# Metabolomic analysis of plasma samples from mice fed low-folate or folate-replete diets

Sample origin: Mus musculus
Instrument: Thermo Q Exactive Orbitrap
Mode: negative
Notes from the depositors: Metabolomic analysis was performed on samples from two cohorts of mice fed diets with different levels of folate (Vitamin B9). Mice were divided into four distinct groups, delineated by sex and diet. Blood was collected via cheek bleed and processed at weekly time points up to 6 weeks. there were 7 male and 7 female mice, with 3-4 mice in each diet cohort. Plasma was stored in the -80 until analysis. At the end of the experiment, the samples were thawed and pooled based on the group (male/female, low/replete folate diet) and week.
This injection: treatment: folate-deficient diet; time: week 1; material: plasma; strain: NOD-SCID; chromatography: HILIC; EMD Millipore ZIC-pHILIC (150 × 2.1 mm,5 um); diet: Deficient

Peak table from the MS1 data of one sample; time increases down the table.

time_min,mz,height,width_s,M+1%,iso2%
2.04,163.077,4.3e5,8,-,-
2.04,370.155,2.8e5,7,-,-
2.04,203.129,2.3e5,12,-,-
2.04,333.208,2.0e5,9,-,-
2.04,367.141,1.6e5,7,-,-
2.04,364.181,1.5e5,6,-,-
2.04,381.205,1.5e5,30,-,-
2.04,723.499,1.1e5,27,-,-
2.04,123.082,1.0e5,5,-,-
2.04,695.469,9.4e4,18,-,-
2.04,225.114,8.9e4,10,-,-
2.06,187.098,2.4e5,8,-,-
2.06,125.900,2.1e5,7,-,-
2.06,158.119,9.1e4,5,-,-
2.06,816.581,9.0e4,15,-,-
2.08,321.193,2.9e5,8,-,-
2.08,345.208,2.2e5,13,-,-
2.08,893.580,1.4e5,23,-,-
2.08,308.297,9.5e4,6,-,-
2.10,309.208,4.5e5,8,22,-
2.10,154.100,3.1e5,7,-,-
2.10,405.266,2.8e5,12,-,-
2.10,225.150,2.3e5,10,-,-
2.10,347.155,1.9e5,6,-,-
2.10,528.295,1.6e5,17,-,-
2.10,145.124,1.3e5,12,-,-
2.10,287.187,1.1e5,13,-,-
2.10,170.119,9.1e4,17,-,-
2.10,724.504,8.7e4,16,-,-
2.10,197.119,8.6e4,10,-,-
2.10,94.180,8.5e4,38,-,-
2.12,583.258,4.4e5,9,30,-
2.12,415.198,4.2e5,7,24,-
2.12,207.067,3.3e5,6,-,-
2.12,90.954,2.4e5,37,-,-
2.12,222.081,2.2e5,5,-,-
2.12,425.232,2.2e5,12,-,-
2.12,305.144,1.8e5,7,-,-
2.12,292.128,1.2e5,7,-,-
2.12,243.174,1.0e5,6,-,-
2.12,96.735,9.7e4,36,-,-
2.12,343.214,8.8e4,7,-,-
2.14,391.286,4.2e5,12,39,-
2.14,514.285,4.0e5,9,-,-
2.14,229.145,2.2e5,20,-,-
2.14,297.208,1.8e5,12,-,-
2.14,668.402,1.7e5,8,-,-
2.14,307.192,1.6e5,8,-,-
2.14,116.929,8.3e4,119,-,-
2.14,227.093,6.5e4,16,-,-
2.16,173.119,4.3e5,7,-,-
2.16,246.114,3.7e5,5,-,-
2.16,387.204,2.9e5,7,-,-
2.16,245.140,2.5e5,7,-,-
2.16,344.209,1.5e5,9,-,-
2.16,199.134,1.5e5,7,-,-
2.16,169.087,1.4e5,13,-,-
2.16,153.092,1.4e5,15,-,-
2.16,240.125,1.2e5,10,-,-
2.16,201.150,1.1e5,18,-,-
2.16,139.077,8.5e4,12,-,-
2.16,117.019,7.6e4,6,-,-
2.17,216.125,4.6e5,5,-,-
2.17,153.020,4.5e5,10,-,-
2.17,241.085,3.8e5,5,-,-
2.17,380.258,3.4e5,8,-,-
2.17,303.128,3.1e5,6,-,-
2.17,142.070,2.7e5,5,-,-
2.17,249.187,2.5e5,7,-,-
2.17,145.087,2.4e5,5,-,-
2.17,377.271,1.9e5,7,-,-
2.17,212.130,1.7e5,7,-,-
2.17,295.192,1.5e5,10,-,-
2.17,285.171,1.5e5,10,-,-
2.17,244.156,1.5e5,6,-,-
2.17,299.187,1.5e5,14,-,-
2.17,196.098,1.2e5,5,-,-
2.17,213.114,1.2e5,9,-,-
2.17,305.177,1.1e5,7,-,-
2.17,199.098,1.1e5,17,-,-
2.17,184.098,1.0e5,8,-,-
2.17,254.140,9.9e4,10,-,-
2.17,313.120,8.2e4,7,-,-
2.17,349.203,8.2e4,7,-,-
2.17,243.124,8.1e4,7,-,-
2.17,313.203,6.1e4,7,-,-
2.19,321.139,4.5e5,6,-,-
2.19,179.035,4.5e5,5,-,-
2.19,263.150,4.3e5,7,-,-
2.19,258.172,3.5e5,10,-,-
2.19,127.077,3.3e5,6,-,-
2.19,221.075,3.2e5,3,-,-
2.19,298.167,2.9e5,5,-,-
2.19,376.227,2.8e5,7,-,-
2.19,325.203,2.7e5,7,-,-
2.19,273.171,2.6e5,6,-,-
2.19,347.164,2.4e5,3,-,-
2.19,271.192,2.3e5,6,-,-
2.19,229.156,2.3e5,8,-,-
2.19,311.187,2.3e5,3,-,-
2.19,149.061,2.2e5,6,-,-
2.19,175.098,2.1e5,3,-,-
2.19,99.009,2.1e5,7,-,-
2.19,315.182,2.0e5,5,-,-
2.19,237.134,2.0e5,5,-,-
2.19,373.224,2.0e5,7,-,-
2.19,227.129,2.0e5,9,-,-
2.19,207.013,1.7e5,8,-,-
2.19,163.040,1.7e5,13,-,-
2.19,297.172,1.7e5,12,-,-
2.19,246.208,1.5e5,8,-,-
2.19,189.114,1.3e5,9,-,-
2.19,185.082,1.3e5,10,-,-
2.19,113.025,1.2e5,5,-,-
2.19,223.109,1.2e5,5,-,-
2.19,166.052,1.1e5,12,-,-
2.19,271.156,1.1e5,9,-,-
2.19,427.258,1.1e5,7,-,-
2.19,154.088,1.0e5,9,-,-
2.19,489.323,7.2e4,5,-,-
2.21,429.178,3.8e5,6,-,-
2.21,277.112,3.3e5,6,-,-
2.21,347.136,2.7e5,5,-,-
2.21,214.085,2.7e5,5,-,-
2.21,491.339,2.4e5,6,33,-
2.21,236.093,2.1e5,10,-,-
2.21,400.199,2.0e5,6,-,-
2.21,272.151,1.6e5,5,-,-
2.21,329.031,1.6e5,13,-,-
2.21,133.077,1.4e5,7,-,-
2.21,814.409,1.0e5,6,-,-
2.21,261.135,9.9e4,7,-,-
2.21,619.052,8.1e4,8,-,-
2.21,213.077,7.1e4,20,-,-
2.23,202.109,1.5e5,20,-,-
2.23,121.077,1.3e5,8,-,-
2.23,164.072,1.2e5,16,-,-
2.25,746.517,6.9e4,14,-,-
2.25,750.552,6.4e4,23,-,-
2.25,296.086,5.1e4,6,-,-
2.25,785.594,4.7e4,16,-,-
2.25,193.109,4.0e4,14,-,-
2.27,295.131,3.1e5,15,-,-
2.27,321.148,2.7e5,12,18,-
2.27,182.046,2.1e5,12,-,-
2.27,242.050,1.4e5,14,-,-
2.27,328.123,1.1e5,10,-,-
2.27,808.591,5.6e4,12,-,-
2.27,112.052,5.3e4,20,-,-
2.29,133.087,7.6e4,12,-,-
2.29,216.110,7.1e4,14,-,-
2.29,767.548,6.8e4,13,-,-
2.29,131.060,6.1e4,12,-,-
2.29,911.569,4.9e4,48,-,-
2.29,208.066,4.3e4,15,-,-
2.29,875.625,4.2e4,41,-,-
2.29,748.534,4.0e4,14,-,-
2.29,910.559,3.9e4,46,-,-
2.31,862.561,8.3e4,30,-,-
2.31,823.586,5.3e4,47,-,-
2.31,307.032,4.4e4,6,-,-
2.33,235.122,6.6e4,62,-,-
2.33,105.056,5.0e4,14,-,-
2.35,143.072,1.0e5,68,-,-
2.35,201.077,5.9e4,79,-,-
2.35,125.097,4.3e4,8,-,-
2.35,203.093,4.0e4,15,-,-
2.35,763.517,3.7e4,21,-,-
2.35,184.962,3.3e4,6,-,-
2.37,146.025,1.1e5,19,-,-
2.39,232.024,1.1e5,16,-,-
2.39,251.129,7.4e4,45,-,-
2.39,155.072,5.9e4,28,-,-
2.39,203.002,5.9e4,7,-,-
2.39,112.986,4.5e4,8,-,-
2.41,248.974,9.9e4,200,-,-
2.41,295.229,5.2e4,39,-,-
2.41,141.074,4.2e4,11,-,-
2.41,205.109,4.2e4,42,-,-
2.41,172.106,3.4e4,32,-,-
2.43,173.082,5.1e4,35,-,-
2.45,199.007,1.2e5,14,-,-
2.47,93.035,2.0e5,29,-,-
2.47,130.088,8.5e4,36,-,-
2.49,173.991,5.9e4,9,-,-
2.49,722.518,4.1e4,48,-,-
2.49,833.579,3.9e4,12,-,-
2.49,749.517,3.4e4,28,-,-
2.51,149.001,1.5e5,11,-,-
2.51,187.062,1.1e5,25,-,-
2.51,136.017,5.9e4,12,-,-
2.51,94.982,3.8e4,29,-,-
2.51,222.023,3.6e4,25,-,-
2.51,191.108,3.5e4,45,-,-
2.51,782.575,3.5e4,16,-,-
2.52,227.998,1.2e5,13,-,-
2.52,125.061,5.5e4,27,-,-
2.52,727.525,3.9e4,31,-,-
2.54,151.040,1.8e5,26,-,-
2.54,92.984,1.6e5,31,-,-
2.54,123.057,1.2e5,210,-,-
2.54,167.083,4.4e4,18,-,-
2.54,161.002,4.0e4,7,-,-
2.56,74.991,1.9e5,15,-,-
2.56,217.996,6.5e4,11,-,-
2.56,788.552,4.1e4,21,-,-
2.56,257.240,3.6e4,29,-,-
2.58,171.013,1.2e5,14,-,-
2.58,92.022,1.1e5,19,-,-
2.58,93.001,6.5e4,19,-,-
2.58,265.147,4.6e4,13,-,-
2.58,913.585,3.6e4,8,-,-
2.62,211.098,4.8e4,200,-,-
2.62,98.510,4.7e4,89,-,-
2.62,291.125,4.3e4,12,-,-
2.62,213.187,4.0e4,201,-,-
2.62,258.180,3.8e4,16,-,-
2.62,180.034,3.3e4,15,-,-
2.64,242.177,4.4e5,9,18,-
2.64,165.056,3.2e5,20,-,-
2.64,125.900,2.5e5,131,-,-
2.64,203.076,6.3e4,34,-,-
2.64,132.075,5.4e4,18,-,-
2.64,147.046,5.0e4,20,-,-
2.64,402.103,4.7e4,25,-,-
2.64,184.962,3.9e4,89,-,-
2.66,249.023,4.1e5,11,14,-
2.66,202.018,1.5e5,11,-,-
2.66,236.106,1.0e5,228,-,-
2.66,220.065,4.4e4,20,-,-
2.66,221.082,4.3e4,71,-,-
2.66,212.003,4.2e4,6,-,-
2.68,243.088,3.5e4,12,-,-
2.70,158.083,3.3e5,33,8,-
2.70,253.018,1.9e5,9,-,-
2.70,203.083,5.3e4,19,-,-
2.70,177.093,3.5e4,84,-,-
2.72,74.025,1.0e5,32,-,-
2.72,204.125,4.2e4,17,-,-
2.74,98.025,1.7e5,17,-,-
2.74,143.035,1.6e5,38,-,-
2.74,181.992,8.8e4,11,-,-
2.74,148.041,6.6e4,14,-,-
2.74,203.093,3.7e4,34,-,-
2.78,241.120,8.2e4,45,-,-
2.78,248.006,4.7e4,9,-,-
2.78,216.125,4.0e4,39,-,-
2.80,366.033,5.5e4,17,-,-
2.82,112.041,1.2e5,34,-,-
2.82,173.987,4.5e4,9,-,-
2.84,156.031,3.6e5,33,-,-
2.84,167.837,5.6e4,37,-,-
2.86,169.834,6.0e4,37,-,-
2.86,102.064,5.9e4,24,-,-
2.88,183.078,3.8e4,17,-,-
2.90,188.987,2.1e5,9,-,-
2.90,94.982,4.5e4,7,-,-
2.94,249.089,8.7e4,20,-,-
2.94,214.085,5.0e4,18,-,-
2.94,248.097,4.5e4,35,-,-
2.94,265.148,3.3e4,6,-,-
2.96,233.104,8.0e4,41,-,-
2.96,194.050,5.7e4,22,-,-
2.96,209.046,4.6e4,21,-,-
2.96,337.203,3.3e4,20,-,-
2.98,279.996,4.0e5,11,8,7
2.98,156.067,1.3e5,27,-,-
2.98,341.125,4.5e4,28,-,-
2.98,462.247,3.9e4,40,-,-
2.98,98.949,3.4e4,5,-,-
3.00,429.178,1.1e5,11,25,-
3.00,301.112,5.7e4,20,-,-
3.00,400.199,4.8e4,14,-,-
3.00,244.164,4.0e4,22,-,-
3.00,268.164,3.9e4,21,-,-
3.02,188.093,1.4e5,25,-,-
3.02,241.084,9.9e4,14,-,-
3.02,328.123,7.0e4,14,-,-
3.02,277.060,4.8e4,14,-,-
3.02,320.144,4.8e4,24,-,-
3.02,619.303,4.4e4,108,-,-
3.04,121.041,3.7e5,9,8,6
3.04,337.040,1.0e5,14,-,-
3.04,265.145,6.3e4,13,-,-
3.04,273.092,5.5e4,30,-,-
3.04,263.104,4.2e4,25,-,-
3.04,275.096,3.4e4,25,-,-
3.06,188.036,1.3e5,15,-,-
3.06,244.029,1.1e5,9,-,-
3.06,127.040,5.4e4,71,-,-
3.06,224.093,4.1e4,51,-,-
3.06,95.025,3.5e4,191,-,-
3.08,201.114,2.3e5,23,14,-
3.08,342.114,7.7e4,33,-,-
3.08,189.077,5.2e4,20,-,-
3.08,134.061,3.8e4,20,-,-
3.10,319.141,2.8e5,31,-,-
3.10,256.164,3.3e4,46,-,-
3.12,283.156,2.8e5,60,19,-
3.12,237.150,6.7e4,51,-,-
3.12,149.028,4.5e4,15,-,-
3.12,192.982,4.3e4,7,-,-
3.12,198.069,4.0e4,14,-,-
3.13,245.094,4.6e5,18,17,-
3.13,144.046,1.1e5,19,-,-
3.13,619.053,3.5e4,24,-,-
3.13,234.081,3.4e4,18,-,-
3.15,263.060,1.8e5,20,-,-
3.15,130.066,5.9e4,11,-,-
3.15,353.046,3.4e4,17,-,-
3.17,138.020,1.9e5,17,-,-
3.17,321.148,1.5e5,21,20,-
3.17,148.044,3.8e4,43,-,-
3.17,218.094,3.7e4,12,-,-
3.19,151.052,3.3e5,12,9,-
3.19,203.998,3.1e5,11,-,-
3.19,265.120,7.5e4,24,-,-
3.19,185.057,3.8e4,18,-,-
3.21,99.045,5.0e4,24,-,-
3.21,221.119,3.3e4,80,-,-
3.23,259.046,1.2e5,14,-,-
3.23,169.051,4.2e4,24,-,-
3.23,261.056,3.7e4,9,-,-
3.23,152.072,3.3e4,166,-,-
3.25,632.330,1.4e5,77,34,-
3.25,102.056,3.4e4,193,-,-
3.27,253.145,3.9e5,43,18,-
3.27,131.035,7.2e4,26,-,-
3.29,205.868,6.0e4,52,-,-
3.31,188.072,9.0e4,15,-,-
3.31,203.869,7.2e4,65,-,-
3.31,113.036,5.9e4,17,-,-
3.31,219.171,3.5e4,31,-,-
3.33,99.009,2.1e5,20,-,-
3.33,367.162,9.2e4,39,-,-
3.35,176.039,4.1e5,23,7,5
3.35,229.039,6.8e4,14,-,-
3.35,186.078,6.7e4,29,-,-
3.35,204.982,4.3e4,10,-,-
3.39,260.151,1.5e5,33,-,-
3.39,94.069,5.4e4,19,-,-
3.39,152.987,4.0e4,11,-,-
3.39,188.003,3.5e4,8,-,-
3.41,199.019,4.3e4,11,-,-
3.41,132.930,3.3e4,65,-,-
3.43,144.067,3.0e5,23,8,-
3.43,227.104,1.2e5,31,-,-
3.45,321.157,8.4e4,32,-,-
3.45,281.140,7.2e4,51,-,-
3.45,376.017,4.1e4,15,-,-
3.45,169.000,3.8e4,15,-,-
3.47,174.056,4.5e4,20,-,-
3.49,158.119,1.1e5,20,-,-
3.49,277.120,7.7e4,33,-,-
3.49,96.960,5.4e4,14,-,-
3.49,189.132,3.3e4,5,-,-
3.49,221.183,3.3e4,148,-,-
3.51,105.936,2.7e5,120,-,-
3.51,107.934,1.6e5,121,-,-
3.51,231.078,7.8e4,18,-,-
3.51,401.158,7.7e4,39,-,-
3.51,145.051,7.2e4,37,-,-
3.51,227.166,6.1e4,55,-,-
3.51,261.088,5.5e4,26,-,-
3.53,341.065,7.7e4,44,-,-
3.53,152.047,4.3e4,20,-,-
3.55,125.025,5.4e4,20,-,-
3.55,251.104,5.4e4,42,-,-
3.55,104.072,4.1e4,14,-,-
3.57,284.089,9.1e4,19,-,-
3.57,186.057,4.3e4,14,-,-
3.57,210.089,4.2e4,23,-,-
3.59,139.077,9.7e4,14,-,-
3.59,138.056,5.6e4,32,-,-
3.61,387.070,2.3e5,29,-,-
3.61,227.068,7.3e4,17,-,-
3.61,282.984,3.3e4,12,-,-
3.63,237.092,6.1e4,37,-,-
3.65,255.089,1.0e5,26,-,-
3.65,263.045,5.1e4,14,-,-
3.65,326.108,4.3e4,51,-,-
3.65,301.167,3.5e4,57,-,-
3.67,180.034,2.1e5,18,-,-
3.67,343.163,1.3e5,37,-,-
3.67,173.046,9.0e4,50,-,-
3.67,142.051,8.7e4,24,-,-
3.67,386.062,6.3e4,26,-,-
3.67,264.001,4.3e4,13,-,-
3.67,415.199,4.0e4,63,-,-
3.67,126.056,3.6e4,132,-,-
3.71,193.062,1.1e5,18,-,-
3.71,161.082,5.0e4,25,-,-
3.71,297.146,4.1e4,30,-,-
3.71,388.074,4.1e4,27,-,-
3.71,82.030,3.7e4,18,-,-
3.73,231.136,3.5e4,32,-,-
3.77,335.136,3.9e5,36,-,-
3.77,85.030,1.6e5,27,-,-
3.77,243.135,8.2e4,45,-,-
3.77,275.097,7.9e4,36,-,-
